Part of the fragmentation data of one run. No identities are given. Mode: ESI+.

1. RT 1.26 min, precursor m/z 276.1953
276.1965, 10000 | 216.1371, 8086 | 71.0507, 3108 | 148.0763, 1599 | 158.0125, 1009 | 98.9745, 601 | 120.0436, 553 | 259.1937, 423 | 257.9683, 388 | 185.1176, 377

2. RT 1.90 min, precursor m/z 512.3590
512.3599, 10000 | 184.0726, 4692 | 185.0757, 2217 | 186.0772, 1547 | 494.3508, 414 | 124.9996, 195 | 327.2005, 140 | 86.0971, 103 | 127.0038, 65 | 495.3825, 59

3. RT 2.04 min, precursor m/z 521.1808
510.3538, 10000 | 473.2622, 4075 | 521.1810, 2593 | 184.0724, 2325 | 59.0623, 1857 | 492.3446, 1588 | 104.1070, 963 | 476.2986, 556 | 327.2908, 536 | 512.3373, 436

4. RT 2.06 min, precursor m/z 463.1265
281.0498, 10000 | 223.0623, 5864 | 297.0791, 3979 | 207.0320, 3628 | 355.0677, 2357 | 371.0955, 2075 | 267.0017, 1760 | 342.0206, 1602 | 446.1161, 1138 | 342.9550, 1105

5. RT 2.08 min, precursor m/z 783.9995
784.0034, 10000 | 532.3355, 6997 | 473.2621, 986 | 529.3276, 612 | 104.1073, 425 | 492.3495, 164 | 722.2579, 136 | 608.3083, 94 | 548.3024, 86 | 530.6346, 85

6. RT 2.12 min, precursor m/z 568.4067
510.3540, 10000 | 184.0729, 1434 | 568.4080, 1028 | 492.3446, 625 | 104.1073, 253

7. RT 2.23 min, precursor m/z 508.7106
491.2878, 10000 | 184.0713, 6651 | 379.1665, 5347 | 435.2106, 2455 | 435.2343, 2455 | 88.1110, 1473 | 323.1053, 705

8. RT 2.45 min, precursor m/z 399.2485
338.9675, 10000 | 399.2458, 5596 | 256.9642, 5317 | 299.1642, 2314 | 199.0745, 1246 | 356.9776, 944 | 274.9740, 784 | 339.9692, 691 | 180.9774, 684 | 277.0160, 178

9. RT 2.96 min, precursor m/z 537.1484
372.9425, 10000 | 355.0667, 8569 | 371.1039, 7817 | 281.0489, 5161 | 372.9168, 3784 | 416.9565, 3716 | 414.9452, 3420 | 442.1307, 3091 | 520.1453, 3032 | 352.8618, 2891

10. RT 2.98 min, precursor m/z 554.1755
371.1010, 10000 | 355.0697, 6587 | 223.0631, 2522 | 281.0507, 2078 | 266.9990, 1802 | 554.1743, 1790 | 207.0317, 854 | 537.1481, 771 | 297.0815, 605 | 519.1385, 382

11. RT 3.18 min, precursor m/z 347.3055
329.2914, 10000 | 255.2598, 2515 | 227.0146, 1898 | 253.2625, 1754 | 330.2435, 1431 | 57.0720, 1338 | 254.2563, 1255 | 59.0642, 1149 | 329.2712, 1000 | 231.0842, 718

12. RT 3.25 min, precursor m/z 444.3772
310.2134, 10000 | 444.3771, 4925 | 59.0622, 3379 | 309.2098, 3298 | 384.2506, 2282 | 328.2246, 2048 | 427.3036, 1523 | 315.1804, 684 | 383.2470, 508 | 327.2176, 500

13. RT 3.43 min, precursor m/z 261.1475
98.9753, 10000 | 158.9960, 3044 | 159.9999, 2811 | 99.9791, 2503 | 141.0045, 1870 | 159.0316, 1745 | 140.0016, 1707 | 160.0363, 1303 | 201.0273, 1127 | 201.0631, 793

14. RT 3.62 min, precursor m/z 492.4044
102.1279, 10000 | 492.4015, 2702 | 475.2969, 2033 | 363.1725, 1313 | 433.2725, 1097 | 419.2335, 1027 | 307.1085, 797 | 251.0465, 482 | 163.0143, 299 | 86.0966, 286

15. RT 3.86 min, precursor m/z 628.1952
371.1013, 10000 | 355.0702, 9136 | 628.1945, 5371 | 445.1192, 2478 | 223.0632, 2382 | 281.0511, 1946 | 266.9987, 1891 | 341.0179, 1663 | 429.0881, 1542 | 297.0819, 859

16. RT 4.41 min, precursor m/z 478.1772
371.1001, 10000 | 355.0690, 7769 | 88.1128, 6367 | 281.0509, 6348 | 297.0821, 3064 | 223.0632, 2527 | 266.9989, 2517 | 478.1783, 2190 | 221.0840, 1809 | 207.0318, 1631

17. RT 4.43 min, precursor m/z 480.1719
373.0979, 10000 | 357.0674, 7671 | 283.0477, 5405 | 480.1731, 4036 | 223.0664, 3335 | 281.0500, 2710 | 299.0807, 2573 | 268.9965, 2056 | 225.0593, 1807 | 371.0982, 1544

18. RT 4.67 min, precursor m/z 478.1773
88.1127, 10000 | 371.0997, 1503 | 355.0688, 1075 | 281.0512, 983 | 297.0824, 490 | 223.0631, 406 | 266.9993, 397 | 478.1750, 383 | 207.0316, 263 | 221.0833, 260

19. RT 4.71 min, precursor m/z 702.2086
702.2129, 10000 | 355.0699, 6270 | 371.1009, 6069 | 429.0886, 4233 | 445.1193, 4163 | 341.0183, 2600 | 281.0509, 1710 | 223.0630, 1489 | 667.1748, 1318 | 266.9988, 1052

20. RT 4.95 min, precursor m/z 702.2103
702.2122, 10000 | 355.0700, 5835 | 371.1006, 5479 | 429.0881, 4807 | 445.1199, 4128 | 341.0183, 2393 | 281.0490, 1622 | 223.0636, 1320 | 267.0002, 1271 | 297.0821, 972

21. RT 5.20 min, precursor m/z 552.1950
223.0635, 10000 | 281.0513, 6191 | 445.1197, 5718 | 207.0324, 4360 | 429.0893, 4282 | 355.0700, 3689 | 552.1950, 3677 | 341.0185, 2864 | 371.1017, 2039 | 313.1130, 1829

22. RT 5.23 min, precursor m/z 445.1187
341.0156, 10000 | 296.9954, 6626 | 429.0872, 5688 | 324.9901, 3396 | 73.0468, 2079 | 445.1141, 1987 | 385.1036, 1848 | 340.9891, 1740 | 315.1800, 1672 | 266.9940, 1539

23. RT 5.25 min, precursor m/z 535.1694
414.9542, 10000 | 256.9636, 4714 | 432.9643, 2399 | 398.0450, 1982 | 310.8829, 1121 | 223.0643, 1010 | 350.8331, 782 | 474.9739, 779 | 474.9992, 779 | 363.1748, 757

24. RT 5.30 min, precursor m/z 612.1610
281.0509, 10000 | 355.0697, 8979 | 612.1638, 7070 | 297.0822, 6279 | 223.0629, 3086 | 595.1366, 2585 | 299.0615, 2007 | 505.0851, 1348 | 207.0314, 1238 | 489.0554, 1091

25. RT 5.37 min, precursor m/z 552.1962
371.1003, 10000 | 355.0685, 8408 | 552.1951, 5215 | 281.0501, 4031 | 445.1196, 3567 | 223.0628, 3271 | 341.0188, 2106 | 266.9977, 2053 | 207.0319, 1445 | 221.0837, 1383

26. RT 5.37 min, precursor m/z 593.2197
593.2198, 10000 | 59.0624, 4473 | 496.9412, 478

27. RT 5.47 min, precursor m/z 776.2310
776.2271, 10000 | 371.1011, 3748 | 355.0692, 3494 | 445.1193, 2053 | 429.0883, 1796 | 281.0502, 1447 | 741.1952, 1377 | 503.1065, 1233 | 341.0166, 1229 | 297.0810, 591

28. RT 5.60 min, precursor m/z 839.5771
579.5321, 10000 | 839.5715, 1490 | 822.5461, 1029 | 449.3532, 303

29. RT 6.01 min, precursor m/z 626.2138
281.0498, 10000 | 626.2137, 5811 | 297.0818, 3843 | 519.1370, 3096 | 429.0878, 1812 | 369.1213, 1750 | 223.0628, 1675 | 355.0695, 1438 | 445.1186, 1356 | 341.0167, 1164

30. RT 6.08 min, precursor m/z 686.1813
686.1794, 10000 | 355.0680, 5898 | 371.1002, 4072 | 281.0504, 2228 | 429.0848, 1316 | 223.0622, 1146 | 297.0816, 1083 | 266.9990, 666 | 579.1032, 544 | 669.1481, 531

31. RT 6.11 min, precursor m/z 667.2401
667.2396, 10000 | 59.0626, 3208 | 650.2875, 649 | 650.3928, 226 | 155.0696, 156 | 606.2833, 145 | 650.3262, 113 | 650.3062, 104 | 277.1728, 74 | 390.1679, 58

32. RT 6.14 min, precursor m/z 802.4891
802.4854, 10000 | 715.4548, 7515 | 532.2357, 3613 | 445.2017, 2394 | 463.2182, 1024 | 749.4641, 526 | 579.5350, 494 | 715.4048, 350 | 733.4495, 213 | 223.9727, 163

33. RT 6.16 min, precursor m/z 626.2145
626.2109, 10000 | 371.0984, 9419 | 355.0688, 8120 | 281.0502, 3984 | 445.1176, 3389 | 341.0154, 2273 | 429.0871, 2148 | 223.0628, 2045 | 266.9983, 1664 | 297.0810, 1533

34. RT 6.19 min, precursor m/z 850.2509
850.2413, 10000 | 355.0682, 3672 | 790.4967, 2688 | 371.1002, 2479 | 445.1176, 1547 | 429.0848, 1442 | 815.2087, 1318 | 281.0512, 918 | 341.0170, 817 | 503.1025, 411

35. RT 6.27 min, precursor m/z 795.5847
579.5327, 10000 | 778.5544, 1575 | 795.5795, 900

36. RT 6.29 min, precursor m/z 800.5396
800.5379, 10000 | 740.5746, 3276 | 222.0135, 1802 | 681.5001, 605 | 392.2869, 492 | 393.2894, 318 | 739.5714, 299 | 391.2794, 276 | 699.4832, 259 | 557.5123, 192

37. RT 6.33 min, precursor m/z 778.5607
579.5325, 10000 | 747.5533, 2402 | 720.5967, 1003 | 748.0579, 592 | 718.0135, 470 | 748.5504, 465 | 600.3727, 284 | 480.7961, 277 | 184.0745, 252 | 577.6849, 223

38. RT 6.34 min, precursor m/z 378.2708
378.2699, 10000 | 256.9615, 3901 | 369.2696, 3376 | 264.2631, 1733 | 257.9709, 1658 | 162.9462, 1632 | 136.9280, 1288 | 255.9778, 842 | 185.0797, 521 | 222.0054, 428

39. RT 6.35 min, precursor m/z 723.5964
723.5958, 10000 | 664.5208, 3047 | 540.5322, 1172 | 510.5250, 190 | 516.5189, 140 | 534.5282, 130 | 721.2897, 63 | 184.0730, 52

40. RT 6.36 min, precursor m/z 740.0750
680.4970, 10000 | 556.5049, 7087 | 681.4988, 4884 | 557.5076, 2420 | 740.0748, 1402 | 146.9803, 305 | 534.5203, 154 | 737.2277, 146

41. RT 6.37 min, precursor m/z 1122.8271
1122.8250, 10000 | 739.5690, 4824 | 740.5667, 580 | 909.5302, 577 | 680.4823, 367 | 556.5070, 324 | 680.5100, 242 | 740.5892, 211 | 717.5875, 190 | 718.5804, 134

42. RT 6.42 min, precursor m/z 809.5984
579.5335, 10000 | 792.5714, 1785 | 809.5972, 1004 | 779.5199, 140 | 722.4759, 133

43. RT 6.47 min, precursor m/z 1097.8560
739.5701, 10000 | 1097.8674, 5371 | 680.4984, 1361 | 740.5660, 724 | 556.5067, 334 | 681.4984, 132

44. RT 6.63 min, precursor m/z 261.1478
98.9756, 10000 | 160.0013, 3359 | 99.9796, 2964 | 158.9973, 2810 | 140.0005, 2496 | 159.0328, 2391 | 141.0431, 1211 | 141.0033, 1098 | 160.0347, 1080 | 201.0310, 1008

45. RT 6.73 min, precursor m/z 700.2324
700.2314, 10000 | 593.1564, 9595 | 355.0699, 7905 | 371.1010, 6919 | 577.1248, 2590 | 281.0510, 2544 | 400.9859, 1803 | 266.9995, 1447 | 489.0540, 1327 | 415.0363, 1233

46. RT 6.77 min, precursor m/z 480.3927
88.1135, 10000 | 480.3912, 8203 | 89.1163, 4592 | 372.9640, 1506 | 223.0606, 437 | 281.0442, 327 | 255.9851, 234 | 150.0295, 179 | 372.9852, 141

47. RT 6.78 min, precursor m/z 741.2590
741.2611, 10000 | 59.0625, 2578 | 681.4900, 548 | 557.5005, 423 | 558.5165, 284 | 682.5051, 154 | 682.5251, 102 | 644.4821, 57 | 558.5259, 53

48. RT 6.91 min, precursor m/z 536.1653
536.1632, 10000 | 281.0501, 8843 | 503.1048, 3096 | 519.1371, 2832 | 415.0340, 2754 | 326.9648, 1392 | 147.0652, 1171 | 341.0151, 1144 | 299.0594, 909 | 221.0839, 757

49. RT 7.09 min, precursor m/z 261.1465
98.9762, 10000 | 99.9799, 3130 | 201.0579, 2742 | 160.0000, 2639 | 244.1075, 2625 | 201.0180, 2524 | 158.9964, 2502 | 159.0361, 2439 | 140.0038, 1927 | 160.0428, 1256

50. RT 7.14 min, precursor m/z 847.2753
847.2700, 10000 | 571.5092, 3738 | 562.4965, 247 | 572.0067, 187 | 553.5034, 184 | 334.2392, 143 | 571.4777, 62 | 572.0261, 62

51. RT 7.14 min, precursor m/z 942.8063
534.5234, 10000 | 552.5320, 4958 | 264.2681, 1031 | 516.5128, 619 | 282.2810, 169 | 504.5125, 161

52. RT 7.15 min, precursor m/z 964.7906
574.5150, 10000 | 964.7899, 5024 | 413.2655, 1942

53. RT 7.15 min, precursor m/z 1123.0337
847.2749, 10000 | 1123.0388, 5830 | 847.7811, 3330 | 571.5042, 1494 | 574.5167, 608 | 847.3807, 187 | 574.5436, 166 | 264.2703, 130 | 558.5403, 126 | 672.4769, 125

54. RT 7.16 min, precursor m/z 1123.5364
847.7734, 10000 | 1123.5414, 7578 | 847.2673, 3596 | 571.5040, 1155 | 848.2635, 995 | 572.0107, 566 | 574.5286, 315 | 558.5536, 186 | 264.2680, 128

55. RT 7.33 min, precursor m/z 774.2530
774.2505, 10000 | 371.1010, 4851 | 355.0696, 4631 | 445.1195, 2786 | 429.0876, 1863 | 341.0180, 1398 | 281.0511, 1071 | 266.9996, 682 | 297.0828, 539 | 519.1365, 490

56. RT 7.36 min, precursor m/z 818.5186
758.4968, 10000 | 818.5200, 3777 | 715.4553, 1914 | 776.5148, 702 | 445.2019, 581 | 488.2463, 242 | 506.2542, 222 | 463.2150, 174 | 432.2167, 154 | 327.2938, 126

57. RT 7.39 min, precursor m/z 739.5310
739.5383, 10000 | 579.5343, 1890 | 680.4976, 1520 | 586.2219, 992 | 556.5016, 847 | 543.1696, 454 | 629.2609, 178 | 413.2561, 164 | 580.5385, 128 | 604.2267, 124

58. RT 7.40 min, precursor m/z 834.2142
834.2151, 10000 | 355.0695, 2781 | 371.0995, 2527 | 445.1127, 1002 | 774.4932, 903 | 341.0110, 806 | 281.0484, 784 | 727.1472, 677 | 579.5341, 588 | 266.9994, 559

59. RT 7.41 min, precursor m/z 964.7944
574.5125, 10000 | 964.7917, 4106 | 413.2629, 1613

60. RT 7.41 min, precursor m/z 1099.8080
1099.8002, 10000 | 579.5328, 2847 | 720.5533, 1324 | 580.5342, 971 | 574.5118, 483 | 851.4407, 387 | 721.5632, 313 | 742.5283, 303 | 575.5107, 286 | 580.5532, 217

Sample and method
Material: lipid standards
Method: positive mode
Run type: standard
Title: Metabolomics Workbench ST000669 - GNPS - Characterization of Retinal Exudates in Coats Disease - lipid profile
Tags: Metabolomics Workbench, ST000669, MS analysis
